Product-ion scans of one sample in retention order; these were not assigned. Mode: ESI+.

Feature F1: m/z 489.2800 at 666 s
123.1419 Th, 596
317.1790 Th, 908
335.1257 Th, 747
357.2999 Th, 623
359.2014 Th, 1040
377.1524 Th, 2306
387.2326 Th, 612
401.2708 Th, 1899
412.3514 Th, 638
415.3093 Th, 843
427.3627 Th, 662
429.2043 Th, 2453
431.3361 Th, 1408
433.3387 Th, 1362
443.3181 Th, 1083
444.8446 Th, 748
453.3885 Th, 1335
454.2705 Th, 1367
470.6761 Th, 2812
471.4253 Th, 9999
472.3179 Th, 4125
480.8454 Th, 5020

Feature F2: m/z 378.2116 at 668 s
95.1155 Th, 1334
97.0753 Th, 3305
99.0634 Th, 6561
101.1247 Th, 3005
111.1361 Th, 2961
113.1555 Th, 1737
123.1336 Th, 3907
137.1370 Th, 1338
141.1417 Th, 3232
142.1121 Th, 1559
157.1260 Th, 4408
169.1645 Th, 1183
191.2129 Th, 1273
195.1246 Th, 1390
231.1191 Th, 1890
248.2476 Th, 3607
318.1472 Th, 2710
336.2158 Th, 1182
343.2919 Th, 2522
359.3600 Th, 3776
360.2969 Th, 9999
361.2369 Th, 8417

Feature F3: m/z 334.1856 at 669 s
97.0488 Th, 2481
99.1357 Th, 1548
109.1461 Th, 1576
111.1480 Th, 1414
113.1068 Th, 1747
115.0991 Th, 1890
123.1635 Th, 1341
125.1351 Th, 612
141.0797 Th, 951
149.0871 Th, 1266
157.1688 Th, 1354
167.1915 Th, 1454
169.2057 Th, 1623
171.1669 Th, 2648
204.2215 Th, 594
215.1543 Th, 1501
257.1475 Th, 1205
274.1928 Th, 661
288.2237 Th, 754
299.0227 Th, 2405
316.2392 Th, 6015
317.2336 Th, 9999

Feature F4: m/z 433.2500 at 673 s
99.0964 Th, 425
279.1178 Th, 445
307.3233 Th, 458
313.3336 Th, 1563
319.2629 Th, 587
321.1620 Th, 663
323.1116 Th, 560
333.2742 Th, 499
345.2619 Th, 574
355.2844 Th, 364
356.3087 Th, 400
359.3136 Th, 486
371.2315 Th, 476
373.1800 Th, 1224
375.3102 Th, 1193
387.4055 Th, 852
389.3672 Th, 729
397.2853 Th, 1007
398.2759 Th, 1165
414.3512 Th, 852
415.3363 Th, 9999
416.2567 Th, 5791

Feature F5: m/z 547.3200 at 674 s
267.1488 Th, 561
295.2237 Th, 533
415.4207 Th, 611
417.3599 Th, 2358
433.3066 Th, 533
445.3512 Th, 633
459.3361 Th, 1162
471.2774 Th, 581
473.3643 Th, 641
485.4650 Th, 759
487.2745 Th, 2776
488.4615 Th, 722
489.3766 Th, 1911
501.4505 Th, 920
503.4444 Th, 815
511.4104 Th, 1126
512.2983 Th, 1250
515.4973 Th, 555
528.5960 Th, 3571
529.4691 Th, 9999
530.4409 Th, 3890
538.4084 Th, 538

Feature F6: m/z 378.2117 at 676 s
97.0345 Th, 3785
99.1124 Th, 5026
101.1013 Th, 2263
111.1335 Th, 3244
113.0456 Th, 3257
115.0514 Th, 3097
139.1031 Th, 1038
141.1338 Th, 2494
155.0420 Th, 1493
157.0321 Th, 2696
169.1669 Th, 1071
193.1492 Th, 1122
195.2251 Th, 1278
231.1415 Th, 1454
248.1741 Th, 3645
290.2188 Th, 1019
318.2488 Th, 2994
332.2124 Th, 1358
343.1197 Th, 1612
359.3496 Th, 1881
360.2326 Th, 9999
361.2169 Th, 9305

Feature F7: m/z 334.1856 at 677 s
97.1157 Th, 3030
99.0502 Th, 3264
101.1142 Th, 3020
109.1210 Th, 1824
111.1190 Th, 861
113.1136 Th, 1910
115.1345 Th, 3024
123.1051 Th, 1908
131.1146 Th, 1081
149.1160 Th, 2027
157.1354 Th, 2680
167.1087 Th, 1092
169.1376 Th, 2398
171.0725 Th, 2726
204.2237 Th, 858
215.1073 Th, 1903
274.0977 Th, 1278
276.2576 Th, 861
299.1768 Th, 2496
306.2860 Th, 912
316.2466 Th, 8347
317.2728 Th, 9999

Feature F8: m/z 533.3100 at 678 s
123.1434 Th, 587
345.0386 Th, 610
361.2834 Th, 642
363.3887 Th, 565
401.3302 Th, 621
403.2435 Th, 1921
433.0816 Th, 805
443.4087 Th, 555
445.3863 Th, 1379
457.4008 Th, 604
471.5134 Th, 692
473.3243 Th, 3086
474.6902 Th, 544
475.4200 Th, 1218
487.5121 Th, 771
497.5017 Th, 1950
498.2926 Th, 1040
514.8548 Th, 2222
515.4905 Th, 9999
516.3554 Th, 2584
522.2241 Th, 584
524.9045 Th, 3006

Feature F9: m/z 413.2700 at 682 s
209.2041 Th, 461
223.1966 Th, 416
283.1765 Th, 661
301.1545 Th, 9999
313.1784 Th, 1257
325.2750 Th, 703
339.1605 Th, 460
353.2536 Th, 697
367.2686 Th, 566
395.2867 Th, 2299
396.1821 Th, 613

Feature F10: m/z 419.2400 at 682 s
95.0855 Th, 4208
99.0437 Th, 5227
106.8454 Th, 2700
109.1016 Th, 4891
113.0583 Th, 4086
121.1012 Th, 3920
123.0415 Th, 4102
123.0807 Th, 8220
133.0856 Th, 8617
149.0239 Th, 3922
153.0919 Th, 3509
164.0309 Th, 2959
195.1256 Th, 5129
266.1913 Th, 2697
319.2879 Th, 3396
331.2280 Th, 3636
331.2968 Th, 4780
354.3544 Th, 2819
358.4439 Th, 8554
360.8374 Th, 5812
401.2326 Th, 3920
401.3356 Th, 9999

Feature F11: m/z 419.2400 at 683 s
122.9636 Th, 524
127.0716 Th, 805
195.1863 Th, 2904
275.1956 Th, 748
289.0150 Th, 603
291.2416 Th, 586
293.2279 Th, 514
305.2621 Th, 592
313.3281 Th, 520
319.2332 Th, 551
331.2976 Th, 1360
358.4274 Th, 742
359.2719 Th, 2680
361.3087 Th, 1098
363.2374 Th, 2172
373.4182 Th, 480
375.4264 Th, 915
377.2965 Th, 705
383.3789 Th, 1113
384.2237 Th, 476
401.3171 Th, 9999
402.2737 Th, 2803

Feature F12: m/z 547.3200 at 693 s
263.2336 Th, 410
267.1033 Th, 483
357.1375 Th, 461
375.2915 Th, 437
379.3521 Th, 394
417.2632 Th, 1427
443.4405 Th, 412
459.4558 Th, 1197
471.4074 Th, 515
485.5851 Th, 749
487.2236 Th, 2966
488.1993 Th, 389
489.3030 Th, 2010
501.4285 Th, 964
502.5316 Th, 663
503.4246 Th, 868
511.5326 Th, 1026
512.3187 Th, 735
515.4147 Th, 495
528.6789 Th, 3019
529.5189 Th, 9999
530.3757 Th, 3624

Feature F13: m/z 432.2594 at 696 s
123.0959 Th, 759
275.2275 Th, 504
293.1950 Th, 521
303.3307 Th, 543
313.3344 Th, 1203
319.2217 Th, 477
320.8990 Th, 1454
323.0400 Th, 726
329.2324 Th, 500
333.2946 Th, 778
345.2831 Th, 906
359.2752 Th, 476
373.0695 Th, 2086
375.2615 Th, 1354
387.3287 Th, 1024
389.2681 Th, 974
397.3446 Th, 1383
398.2682 Th, 490
414.3416 Th, 611
415.3604 Th, 9999
416.2450 Th, 6816
424.8456 Th, 718

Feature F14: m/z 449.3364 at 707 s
235.0258 Th, 455
239.2347 Th, 614
261.1521 Th, 458
279.1788 Th, 450
305.2406 Th, 501
319.1681 Th, 812
335.1741 Th, 1089
349.2509 Th, 750
351.2410 Th, 456
361.2776 Th, 1197
375.1590 Th, 670
387.2781 Th, 639
389.2749 Th, 3290
391.2982 Th, 1620
393.0571 Th, 445
403.3629 Th, 1011
405.3767 Th, 885
413.3246 Th, 1175
414.3203 Th, 494
430.6631 Th, 885
431.3683 Th, 9999
432.2826 Th, 2751

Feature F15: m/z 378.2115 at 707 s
95.1086 Th, 1301
97.1048 Th, 2421
99.0500 Th, 4489
101.1022 Th, 1477
111.0472 Th, 1876
113.0146 Th, 2290
115.1371 Th, 2687
123.1581 Th, 2249
131.1045 Th, 787
137.1408 Th, 1081
141.0772 Th, 1805
142.1199 Th, 957
157.1405 Th, 2589
248.2174 Th, 1805
289.3491 Th, 775
318.2917 Th, 1408
342.1151 Th, 910
343.1912 Th, 1923
359.3752 Th, 2705
360.3351 Th, 5283
361.1660 Th, 4930
378.2140 Th, 9999

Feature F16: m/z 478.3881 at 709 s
113.1010 Th, 855
123.1464 Th, 944
157.1611 Th, 1019
212.9857 Th, 898
348.2581 Th, 1016
365.3085 Th, 622
391.4002 Th, 1382
403.4488 Th, 1487
404.4208 Th, 3274
405.3221 Th, 2883
418.3716 Th, 1682
419.3002 Th, 1693
420.3016 Th, 721
433.4375 Th, 778
442.3209 Th, 1031
443.2616 Th, 3510
445.3943 Th, 1913
446.4800 Th, 9999
459.4571 Th, 2096
460.4480 Th, 6445
461.3178 Th, 6054
469.4481 Th, 678

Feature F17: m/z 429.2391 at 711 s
165.1687 Th, 1152
195.0195 Th, 764
209.1996 Th, 1050
225.1889 Th, 859
255.2484 Th, 1024
283.1865 Th, 1232
297.2533 Th, 1094
299.1458 Th, 766
309.2690 Th, 2528
311.3845 Th, 3686
313.2504 Th, 832
315.3712 Th, 780
317.2809 Th, 1097
318.9305 Th, 2400
341.1367 Th, 6960
359.0416 Th, 1259
369.2814 Th, 2142
371.3202 Th, 1009
383.2201 Th, 1508
393.3357 Th, 1545
411.2937 Th, 9999
412.3219 Th, 3006

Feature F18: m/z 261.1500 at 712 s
123.1406 Th, 620
135.0996 Th, 633
149.1354 Th, 983
151.1600 Th, 614
161.2094 Th, 375
163.1586 Th, 828
169.1295 Th, 340
170.1756 Th, 502
173.1663 Th, 969
184.0091 Th, 382
199.1232 Th, 336
201.1041 Th, 991
203.1870 Th, 1328
205.2388 Th, 701
215.2305 Th, 1141
217.2409 Th, 602
219.1470 Th, 1257
225.2860 Th, 471
226.1792 Th, 337
233.0646 Th, 849
243.2091 Th, 9999
244.2306 Th, 1742

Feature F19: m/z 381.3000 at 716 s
137.0633 Th, 523
179.1774 Th, 656
181.1067 Th, 420
193.1325 Th, 890
197.1907 Th, 383
209.1016 Th, 1170
223.1282 Th, 717
233.2285 Th, 391
237.0675 Th, 415
238.9963 Th, 397
251.1267 Th, 1012
267.1269 Th, 1579
281.2058 Th, 992
293.1964 Th, 1962
307.1458 Th, 607
319.2002 Th, 453
321.1810 Th, 2073
323.2972 Th, 1067
335.1953 Th, 1082
339.3090 Th, 408
345.3374 Th, 1613
363.2935 Th, 9999

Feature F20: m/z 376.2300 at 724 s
97.0902 Th, 1477
99.0962 Th, 3664
109.1354 Th, 475
113.0852 Th, 734
115.1390 Th, 696
123.1670 Th, 871
125.0808 Th, 433
141.1505 Th, 502
157.0557 Th, 4409
169.1365 Th, 619
171.1571 Th, 606
299.1506 Th, 631
301.0591 Th, 355
313.2726 Th, 453
316.2675 Th, 1022
317.2279 Th, 496
325.3177 Th, 455
340.6773 Th, 753
341.3328 Th, 3383
357.3584 Th, 680
358.4209 Th, 3493
359.2273 Th, 9999

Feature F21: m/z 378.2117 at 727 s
95.1311 Th, 2243
97.0335 Th, 3864
99.0972 Th, 6619
109.1019 Th, 1283
113.0706 Th, 3017
115.1075 Th, 4728
123.0636 Th, 3337
125.1512 Th, 1485
141.1083 Th, 4052
142.1221 Th, 1341
155.0730 Th, 1469
157.0221 Th, 7570
219.2060 Th, 1166
248.0666 Th, 4981
289.3114 Th, 1533
318.1609 Th, 2559
336.1964 Th, 1310
342.2068 Th, 1778
343.2862 Th, 2386
359.3142 Th, 3554
360.2522 Th, 7729
361.2343 Th, 9999

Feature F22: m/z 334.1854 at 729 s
99.1043 Th, 2737
111.0685 Th, 2265
113.0543 Th, 1268
115.1424 Th, 2449
123.1624 Th, 1297
131.1146 Th, 884
139.1312 Th, 811
141.1187 Th, 1241
149.1352 Th, 1743
157.1155 Th, 1514
167.2074 Th, 2300
169.2127 Th, 2052
171.2133 Th, 2124
215.2710 Th, 1300
257.2074 Th, 1399
267.2000 Th, 881
274.2219 Th, 2001
288.2405 Th, 1040
299.2190 Th, 3259
306.2852 Th, 733
316.2403 Th, 6750
317.2726 Th, 9999

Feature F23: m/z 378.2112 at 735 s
95.1339 Th, 1134
97.1207 Th, 3901
99.0089 Th, 4767
101.1385 Th, 2975
110.9400 Th, 2628
113.1213 Th, 3952
115.1337 Th, 3644
123.1424 Th, 2008
141.1044 Th, 1827
142.0787 Th, 1771
155.0770 Th, 1279
157.1681 Th, 3484
159.1199 Th, 1396
248.2383 Th, 2648
290.3280 Th, 1134
318.2457 Th, 2616
319.2274 Th, 1058
342.3557 Th, 1177
343.2941 Th, 1994
359.3415 Th, 1147
360.2551 Th, 9999
361.2344 Th, 8393

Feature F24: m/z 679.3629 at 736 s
433.1577 Th, 1437
435.2180 Th, 1511
463.2809 Th, 1960
479.4499 Th, 1505
493.1302 Th, 2712
505.1982 Th, 1999
549.3239 Th, 6129
563.4227 Th, 1781
565.2225 Th, 1794
579.4368 Th, 1719
589.5289 Th, 1507
591.4919 Th, 2155
605.2448 Th, 2127
619.4137 Th, 3816
620.3557 Th, 1403
621.4898 Th, 4443
623.4170 Th, 1731
635.4109 Th, 1425
644.4452 Th, 1649
660.8266 Th, 1771
661.4969 Th, 9721
662.5347 Th, 9999

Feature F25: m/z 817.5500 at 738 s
219.1425 Th, 770
576.2495 Th, 6782
632.2685 Th, 9999
688.3019 Th, 2417

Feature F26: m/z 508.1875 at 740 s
237.0779 Th, 3125
311.1412 Th, 289
459.1764 Th, 9999
489.5431 Th, 529
490.4713 Th, 342
491.3417 Th, 341

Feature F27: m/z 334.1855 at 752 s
99.0767 Th, 2155
109.1250 Th, 1609
111.0065 Th, 1221
113.1003 Th, 2798
115.1411 Th, 3067
125.1586 Th, 631
141.1361 Th, 1115
149.0926 Th, 2082
155.1228 Th, 831
157.1048 Th, 1617
167.1830 Th, 1707
169.2197 Th, 3316
171.1367 Th, 4976
204.0829 Th, 1286
215.1646 Th, 1065
274.2509 Th, 2671
276.2140 Th, 695
298.2664 Th, 917
299.2055 Th, 1505
306.2001 Th, 1527
316.2538 Th, 7561
317.2112 Th, 9999

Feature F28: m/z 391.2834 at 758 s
99.0482 Th, 973
113.0717 Th, 3181
114.1248 Th, 1454
115.0795 Th, 589
123.0797 Th, 775
125.1652 Th, 528
149.0505 Th, 7494
150.0036 Th, 3769
157.1395 Th, 1134
167.0334 Th, 1348
168.0404 Th, 654
261.1488 Th, 881
262.1706 Th, 1211
279.2142 Th, 3696
280.1299 Th, 5156
332.2909 Th, 759
334.2603 Th, 531
357.1886 Th, 1424
373.3766 Th, 1653
374.3684 Th, 4133
375.2192 Th, 3811
391.2878 Th, 9999

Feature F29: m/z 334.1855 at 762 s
97.0424 Th, 3656
99.1025 Th, 2540
101.1136 Th, 3161
109.0808 Th, 2495
111.1407 Th, 1761
113.1245 Th, 1765
115.0672 Th, 3577
125.0848 Th, 969
131.0582 Th, 1550
149.0571 Th, 2257
155.1120 Th, 1000
157.1892 Th, 2444
167.1759 Th, 1286
169.1727 Th, 2974
171.1134 Th, 2961
203.9366 Th, 1713
215.1541 Th, 1443
274.2522 Th, 1825
276.1134 Th, 1415
299.2258 Th, 1996
316.2559 Th, 6412
317.1878 Th, 9999

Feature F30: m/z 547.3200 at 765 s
255.0991 Th, 353
273.2942 Th, 363
403.4075 Th, 408
417.2375 Th, 1991
445.1833 Th, 382
459.3093 Th, 936
470.3432 Th, 462
471.2284 Th, 335
473.4019 Th, 447
485.4823 Th, 714
486.7258 Th, 474
487.4066 Th, 1692
489.3204 Th, 1831
501.4719 Th, 836
503.3541 Th, 984
510.2768 Th, 344
511.3711 Th, 862
512.3451 Th, 696
528.5037 Th, 2733
529.4084 Th, 9999
530.4097 Th, 4474
538.6727 Th, 410

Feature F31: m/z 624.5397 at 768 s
133.0704 Th, 712
177.0506 Th, 549
221.0818 Th, 784
229.1717 Th, 238
239.1606 Th, 271
273.1903 Th, 980
283.1721 Th, 398
309.1414 Th, 291
327.2086 Th, 6025
423.2698 Th, 333
467.3805 Th, 9999
494.2881 Th, 237
564.3398 Th, 219
565.3433 Th, 260
566.3777 Th, 335
589.4279 Th, 261
606.4273 Th, 710
607.5015 Th, 3105
624.5416 Th, 1463

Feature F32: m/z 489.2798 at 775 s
123.1222 Th, 610
283.2351 Th, 650
317.1538 Th, 2810
335.2036 Th, 642
341.2780 Th, 554
357.1826 Th, 720
359.2697 Th, 1067
369.3018 Th, 578
377.1584 Th, 4530
401.2912 Th, 1218
427.3142 Th, 581
429.1721 Th, 1867
431.3894 Th, 996
433.2602 Th, 8456
443.3983 Th, 1300
445.3429 Th, 753
453.4247 Th, 916
454.3064 Th, 747
470.5270 Th, 1860
471.4033 Th, 9999
472.2687 Th, 5731
480.9313 Th, 5015

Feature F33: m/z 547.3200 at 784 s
180.9698 Th, 435
237.2130 Th, 372
265.2478 Th, 393
343.3420 Th, 451
361.2555 Th, 501
417.2885 Th, 2225
427.3222 Th, 388
433.3750 Th, 501
459.2617 Th, 1486
473.3992 Th, 1058
485.3984 Th, 415
487.3420 Th, 1783
489.3976 Th, 1573
501.4294 Th, 710
503.4490 Th, 1163
511.6690 Th, 1067
512.3679 Th, 702
515.4707 Th, 477
528.4976 Th, 2832
529.4384 Th, 9999
530.3466 Th, 4302
539.0419 Th, 645

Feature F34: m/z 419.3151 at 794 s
85.1022 Th, 2907
123.0439 Th, 357
127.1142 Th, 8080
149.0920 Th, 662
260.9121 Th, 507
273.0858 Th, 268
275.1617 Th, 9999
279.2157 Th, 463
289.1806 Th, 1067
293.1555 Th, 4433
307.3611 Th, 394
331.3593 Th, 406
357.2650 Th, 276
359.1961 Th, 757
361.3131 Th, 544
363.1651 Th, 895
373.2662 Th, 494
375.3147 Th, 421
383.2705 Th, 584
400.3884 Th, 417
401.3424 Th, 4895
402.2287 Th, 2026

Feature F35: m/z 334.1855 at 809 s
95.1243 Th, 1379
97.1023 Th, 4563
99.1056 Th, 2828
101.0508 Th, 3068
109.0837 Th, 2078
111.0831 Th, 1579
113.1216 Th, 2766
115.0558 Th, 3480
123.0882 Th, 1101
131.1159 Th, 1409
149.1308 Th, 1273
157.1635 Th, 1653
167.1280 Th, 2535
169.1915 Th, 2195
171.1822 Th, 2106
203.8438 Th, 2383
215.2257 Th, 2640
274.2745 Th, 1286
276.2625 Th, 1004
299.2666 Th, 1693
316.2950 Th, 6847
317.2210 Th, 9999

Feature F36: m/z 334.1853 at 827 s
101.1003 Th, 3455
109.0974 Th, 1116
115.0753 Th, 2175
123.1494 Th, 2141
141.1544 Th, 945
143.1478 Th, 757
149.0903 Th, 1165
151.1201 Th, 669
155.1733 Th, 876
157.0486 Th, 1357
167.1807 Th, 1760
169.1214 Th, 1901
171.1934 Th, 1988
204.0119 Th, 1109
215.1389 Th, 1186
257.2264 Th, 1291
259.2801 Th, 901
274.1730 Th, 1075
288.2723 Th, 790
299.2891 Th, 1566
316.2825 Th, 9999
317.1985 Th, 8997

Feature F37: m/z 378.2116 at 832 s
97.0836 Th, 4639
99.0506 Th, 6019
101.1192 Th, 2625
111.1277 Th, 2454
113.0455 Th, 3609
115.1547 Th, 3942
123.1443 Th, 4653
125.1096 Th, 1138
139.1347 Th, 1183
141.1167 Th, 4380
155.1864 Th, 1634
157.1005 Th, 4157
171.1613 Th, 1365
248.2039 Th, 3544
278.2377 Th, 985
318.3760 Th, 1636
319.3677 Th, 932
342.1090 Th, 1536
343.3122 Th, 1661
359.3306 Th, 2995
360.3045 Th, 9999
361.3309 Th, 9030

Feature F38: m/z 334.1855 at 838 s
97.0982 Th, 4022
99.1292 Th, 1781
101.1169 Th, 2750
109.1019 Th, 1601
111.1272 Th, 1722
113.0400 Th, 2995
115.0589 Th, 3648
131.0965 Th, 1131
139.1660 Th, 995
149.1976 Th, 1871
157.1437 Th, 1996
167.1737 Th, 2067
169.1838 Th, 2543
171.1243 Th, 3278
201.1651 Th, 1122
215.1346 Th, 1309
246.0028 Th, 998
274.3145 Th, 2406
290.1921 Th, 868
298.9476 Th, 2033
316.3401 Th, 8522
317.2130 Th, 9999

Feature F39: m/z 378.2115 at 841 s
95.1292 Th, 1169
97.1203 Th, 3514
99.0317 Th, 7080
101.1347 Th, 2114
111.1216 Th, 1593
113.0253 Th, 2036
115.0829 Th, 6679
123.1340 Th, 2924
141.1470 Th, 2053
151.1239 Th, 1130
157.1563 Th, 3448
248.1929 Th, 3586
289.3224 Th, 1199
290.2334 Th, 1056
311.2741 Th, 996
315.2988 Th, 937
318.1949 Th, 1987
319.1153 Th, 1152
343.2615 Th, 2235
350.3414 Th, 1069
360.3318 Th, 9999
361.2163 Th, 5729

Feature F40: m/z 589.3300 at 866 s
273.2098 Th, 895
387.2689 Th, 1049
401.3051 Th, 948
403.1606 Th, 860
417.3975 Th, 838
459.3070 Th, 4460
491.3883 Th, 1138
501.2227 Th, 2395
513.5055 Th, 1288
515.3124 Th, 1029
527.4383 Th, 877
529.3622 Th, 2969
531.3356 Th, 3082
537.9772 Th, 823
544.8876 Th, 827
546.1894 Th, 841
553.6307 Th, 1450
554.5179 Th, 1808
570.6056 Th, 1860
571.5444 Th, 9999
572.4798 Th, 3082
580.3796 Th, 840

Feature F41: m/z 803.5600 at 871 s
203.1511 Th, 629
204.1525 Th, 444
219.1583 Th, 9999
220.1481 Th, 7807
221.1675 Th, 1775
561.1470 Th, 386
562.2490 Th, 276
673.4047 Th, 228
729.6270 Th, 633
730.4815 Th, 1206
784.8165 Th, 808
785.7676 Th, 2004
786.5685 Th, 5034

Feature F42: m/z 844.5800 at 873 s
481.2656 Th, 1454
502.4176 Th, 2903
510.3145 Th, 1524
527.5363 Th, 1599
626.1117 Th, 1588
672.6388 Th, 1649
714.5834 Th, 2683
720.8417 Th, 1466
724.6927 Th, 2694
759.4675 Th, 3397
770.5657 Th, 1730
781.6044 Th, 1642
784.3796 Th, 2560
785.6516 Th, 3972
786.7293 Th, 3202
800.5229 Th, 2068
808.4487 Th, 1526
809.7437 Th, 2087
814.8162 Th, 1600
826.0079 Th, 1727
826.7961 Th, 9999
827.7773 Th, 3238

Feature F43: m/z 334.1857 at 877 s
97.1224 Th, 2657
99.0346 Th, 2379
101.0883 Th, 2256
109.1253 Th, 1204
115.0587 Th, 2526
123.1374 Th, 1697
131.1288 Th, 885
149.0768 Th, 2314
155.1871 Th, 918
157.1553 Th, 1929
169.1830 Th, 2190
171.0097 Th, 2239
201.2415 Th, 850
204.0948 Th, 964
215.1736 Th, 1633
271.1699 Th, 684
276.2490 Th, 743
288.3038 Th, 916
292.2879 Th, 831
299.2479 Th, 749
316.2772 Th, 6363
317.1575 Th, 9999

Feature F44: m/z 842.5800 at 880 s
267.3189 Th, 2339
269.0679 Th, 3294
423.2798 Th, 2820
468.4248 Th, 2196
481.5377 Th, 2219
559.2990 Th, 2322
591.6275 Th, 3382
596.3970 Th, 2704
612.4479 Th, 3301
654.4563 Th, 2286
659.3988 Th, 4445
670.5234 Th, 2987
695.4493 Th, 3097
712.3480 Th, 5116
782.5029 Th, 9902
783.5549 Th, 9999
785.9433 Th, 2459
807.5394 Th, 4925
823.9030 Th, 3659
824.7192 Th, 8741
825.6442 Th, 4516
833.1114 Th, 4078

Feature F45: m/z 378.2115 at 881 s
97.1263 Th, 2700
99.0637 Th, 5199
101.1140 Th, 2107
111.0361 Th, 2342
113.0879 Th, 2910
114.1262 Th, 978
115.0711 Th, 3912
123.1459 Th, 3293
131.1646 Th, 981
137.1290 Th, 972
142.0423 Th, 907
157.0940 Th, 2275
195.1202 Th, 1097
231.1558 Th, 1301
290.2076 Th, 1027
318.1970 Th, 2110
319.2756 Th, 1351
320.2475 Th, 1191
336.3613 Th, 1069
343.1692 Th, 3140
360.2971 Th, 9999
361.2792 Th, 4742

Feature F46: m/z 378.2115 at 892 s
97.0168 Th, 3448
99.0862 Th, 5442
101.0953 Th, 2666
109.0597 Th, 1351
113.0562 Th, 3867
115.1329 Th, 4269
123.0647 Th, 4071
127.1022 Th, 1576
139.1418 Th, 1159
141.1358 Th, 2456
141.9908 Th, 1617
155.1824 Th, 1328
157.0629 Th, 5252
159.1758 Th, 1085
231.1370 Th, 1154
248.1242 Th, 4411
318.1756 Th, 1513
320.2435 Th, 1151
342.1843 Th, 1003
343.2587 Th, 2818
360.2458 Th, 9999
361.2575 Th, 7386

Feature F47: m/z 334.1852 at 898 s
97.0665 Th, 3206
101.1142 Th, 3229
111.1008 Th, 1031
113.1440 Th, 1200
115.0666 Th, 1438
123.0745 Th, 1789
131.1208 Th, 1151
143.0880 Th, 955
149.0217 Th, 2192
155.1509 Th, 1077
157.1704 Th, 1269
167.1076 Th, 1355
169.0853 Th, 2937
171.1383 Th, 1871
204.2485 Th, 1079
215.1834 Th, 1395
246.2075 Th, 842
273.8407 Th, 1400
298.3393 Th, 1154
299.2850 Th, 1777
316.2291 Th, 8219
317.1904 Th, 9999

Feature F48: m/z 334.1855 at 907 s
99.0356 Th, 2926
101.0621 Th, 2645
110.9866 Th, 1661
113.0166 Th, 1800
115.1431 Th, 1981
123.0898 Th, 1312
125.1580 Th, 805
127.1284 Th, 854
149.0792 Th, 2174
155.1846 Th, 1159
157.0806 Th, 2166
166.9682 Th, 1399
169.0788 Th, 1510
171.1353 Th, 2984
187.1797 Th, 1257
204.2527 Th, 1062
215.1545 Th, 1848
273.9735 Th, 1968
298.3399 Th, 855
299.1593 Th, 2235
316.2170 Th, 8196
317.1485 Th, 9999

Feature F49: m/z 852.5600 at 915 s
97.0647 Th, 522
101.8548 Th, 352
184.0731 Th, 9999
283.0176 Th, 1990
318.2288 Th, 433
341.7958 Th, 401
344.1770 Th, 366
482.7870 Th, 519
497.4646 Th, 500
531.1083 Th, 451
566.8760 Th, 360
604.1492 Th, 426
753.0917 Th, 464

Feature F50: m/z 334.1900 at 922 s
99.1348 Th, 2596
101.0802 Th, 3786
111.0904 Th, 2052
113.1269 Th, 2423
125.0801 Th, 968
149.1005 Th, 2357
155.0937 Th, 1153
157.1103 Th, 1527
167.1164 Th, 2462
169.2010 Th, 4063
171.1711 Th, 2570
215.1306 Th, 3949
257.1896 Th, 1224
267.1521 Th, 1324
271.1458 Th, 1571
274.1047 Th, 3236
276.2378 Th, 1964
292.2719 Th, 1501
299.2530 Th, 2556
306.2838 Th, 931
316.1887 Th, 9775
317.2445 Th, 9999

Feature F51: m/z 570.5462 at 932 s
121.1322 Th, 298
123.0793 Th, 423
135.1171 Th, 711
137.1513 Th, 449
149.1496 Th, 564
151.1440 Th, 315
225.1870 Th, 4626
254.2775 Th, 1837
271.2144 Th, 724
272.2896 Th, 9999
311.3787 Th, 390
328.3201 Th, 1545
371.2504 Th, 440
514.6182 Th, 407
535.4064 Th, 322
552.4738 Th, 818
553.4023 Th, 3395
561.9013 Th, 331

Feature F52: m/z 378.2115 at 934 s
97.1267 Th, 3448
98.9571 Th, 6042
101.1244 Th, 1637
113.0149 Th, 2682
115.0531 Th, 4141
123.1319 Th, 1844
125.1437 Th, 1299
141.0510 Th, 2098
142.1218 Th, 1657
155.1444 Th, 1081
157.1308 Th, 2820
248.1803 Th, 3325
290.2431 Th, 1116
315.3500 Th, 1237
318.0509 Th, 4261
319.3071 Th, 1256
342.3277 Th, 1320
359.3863 Th, 2644
360.3103 Th, 9999
361.2402 Th, 6463
369.2726 Th, 3782
369.8797 Th, 1146

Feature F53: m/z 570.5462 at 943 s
121.1440 Th, 384
123.1415 Th, 573
135.0908 Th, 878
149.1724 Th, 723
153.1715 Th, 333
165.2119 Th, 354
225.2299 Th, 4598
254.2982 Th, 2024
272.3006 Th, 9999
311.2683 Th, 349
496.5710 Th, 1379
514.6172 Th, 344
535.4020 Th, 338
552.4618 Th, 721
553.4449 Th, 3203
562.0573 Th, 407

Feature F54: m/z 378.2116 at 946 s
85.0467 Th, 984
95.0837 Th, 1665
97.1080 Th, 2979
98.9826 Th, 5274
100.9656 Th, 1876
111.0791 Th, 3173
113.0943 Th, 2838
115.1136 Th, 4491
123.1317 Th, 1483
131.1342 Th, 926
137.0657 Th, 1360
141.1305 Th, 2894
142.1467 Th, 1271
155.1874 Th, 1266
157.0797 Th, 3974
248.1852 Th, 3306
318.1120 Th, 1314
343.3062 Th, 2729
359.3545 Th, 963
360.3428 Th, 9999
361.3050 Th, 6213
369.3407 Th, 1016

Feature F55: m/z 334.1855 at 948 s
85.1152 Th, 891
99.1265 Th, 1669
109.0668 Th, 1931
111.0640 Th, 1440
113.0059 Th, 1993
115.1397 Th, 2039
131.1358 Th, 1260
141.0906 Th, 1170
149.1180 Th, 1774
157.1090 Th, 2614
167.1752 Th, 1738
169.1254 Th, 3174
171.1801 Th, 2546
204.0633 Th, 1053
215.1661 Th, 2516
270.9952 Th, 1006
274.3145 Th, 1629
276.2244 Th, 1223
289.1529 Th, 771
299.1833 Th, 1262
316.2036 Th, 5467
317.1708 Th, 9999

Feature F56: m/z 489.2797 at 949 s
283.1806 Th, 809
299.2047 Th, 734
317.1359 Th, 1642
327.2816 Th, 1140
328.3507 Th, 1134
329.1911 Th, 795
335.2051 Th, 844
357.2084 Th, 718
359.2463 Th, 1344
377.0839 Th, 3087
401.2222 Th, 1632
413.2042 Th, 783
429.3510 Th, 2350
431.3131 Th, 2201
443.4257 Th, 1417
445.0241 Th, 1097
453.1949 Th, 1325
454.2664 Th, 1470
470.7662 Th, 2867
471.3706 Th, 9999
472.2679 Th, 6062
480.7982 Th, 6992

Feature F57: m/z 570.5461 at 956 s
121.1607 Th, 405
123.0939 Th, 513
135.0826 Th, 874
225.2352 Th, 5283
254.2907 Th, 2008
271.3293 Th, 809
272.3163 Th, 9999
328.3321 Th, 1505
496.5787 Th, 1356
513.4432 Th, 353
514.3601 Th, 2408
553.4494 Th, 724

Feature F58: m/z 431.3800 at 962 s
149.0952 Th, 493
150.0997 Th, 403
163.1115 Th, 627
164.1150 Th, 477
165.0907 Th, 6590
166.0941 Th, 4371
167.0700 Th, 2964
167.0964 Th, 793
177.0910 Th, 609
178.0938 Th, 396
191.1064 Th, 603
192.1097 Th, 508
205.1216 Th, 724
206.1257 Th, 888
207.1014 Th, 495
219.1375 Th, 450
220.1411 Th, 680
234.1567 Th, 440
311.2943 Th, 831
312.2979 Th, 441
402.3434 Th, 834
431.3829 Th, 9999

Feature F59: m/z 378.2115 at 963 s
97.0905 Th, 4062
99.1035 Th, 4701
111.0571 Th, 1841
113.0766 Th, 3418
115.1083 Th, 3028
117.0831 Th, 1158
123.0956 Th, 2513
141.1235 Th, 2854
157.0630 Th, 2891
191.2302 Th, 952
242.9622 Th, 780
248.1886 Th, 4327
320.2347 Th, 776
332.3507 Th, 1014
334.1991 Th, 810
342.1577 Th, 877
343.2198 Th, 2149
349.4040 Th, 951
360.3286 Th, 9999
361.2397 Th, 6119
363.2369 Th, 826
369.6927 Th, 1193

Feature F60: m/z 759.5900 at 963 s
120.9496 Th, 285
123.0412 Th, 521
137.0571 Th, 459
149.0447 Th, 402
158.8980 Th, 290
159.1810 Th, 302
184.0732 Th, 9999
185.0772 Th, 1005
239.0929 Th, 313
253.1002 Th, 331
255.1204 Th, 358
281.0482 Th, 577
282.0494 Th, 522
299.0612 Th, 565
356.0641 Th, 377
360.0280 Th, 390
415.0414 Th, 400
640.4417 Th, 565
648.2394 Th, 294
699.4605 Th, 994
700.3619 Th, 313
700.4655 Th, 825

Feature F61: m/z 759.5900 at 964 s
184.1045 Th, 2386
281.0781 Th, 4640
282.1168 Th, 2921
343.2601 Th, 1902
411.2994 Th, 1979
429.1370 Th, 3289
503.2973 Th, 3003
504.1740 Th, 6121
505.2917 Th, 2864
515.4748 Th, 2534
571.2143 Th, 2182
572.6232 Th, 2425
574.5908 Th, 3245
618.6203 Th, 2909
629.3260 Th, 7790
699.6700 Th, 8955
700.6126 Th, 9716
701.6172 Th, 7260
713.3388 Th, 2309
715.7676 Th, 2513
741.6375 Th, 9999
742.7145 Th, 4884

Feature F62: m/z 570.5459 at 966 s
121.1525 Th, 343
135.1390 Th, 741
137.1235 Th, 399
149.1664 Th, 593
207.2487 Th, 457
225.2318 Th, 4173
272.3173 Th, 9999
496.6025 Th, 1293
553.4743 Th, 408

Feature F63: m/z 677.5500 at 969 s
184.0893 Th, 9999
185.0788 Th, 3235
186.0788 Th, 1205
658.6730 Th, 519
659.6508 Th, 1583

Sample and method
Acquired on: LTQ Velos ETD
Run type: pooled QC
Method: LC-MS/MS lipidomics, positive mode
Dataset: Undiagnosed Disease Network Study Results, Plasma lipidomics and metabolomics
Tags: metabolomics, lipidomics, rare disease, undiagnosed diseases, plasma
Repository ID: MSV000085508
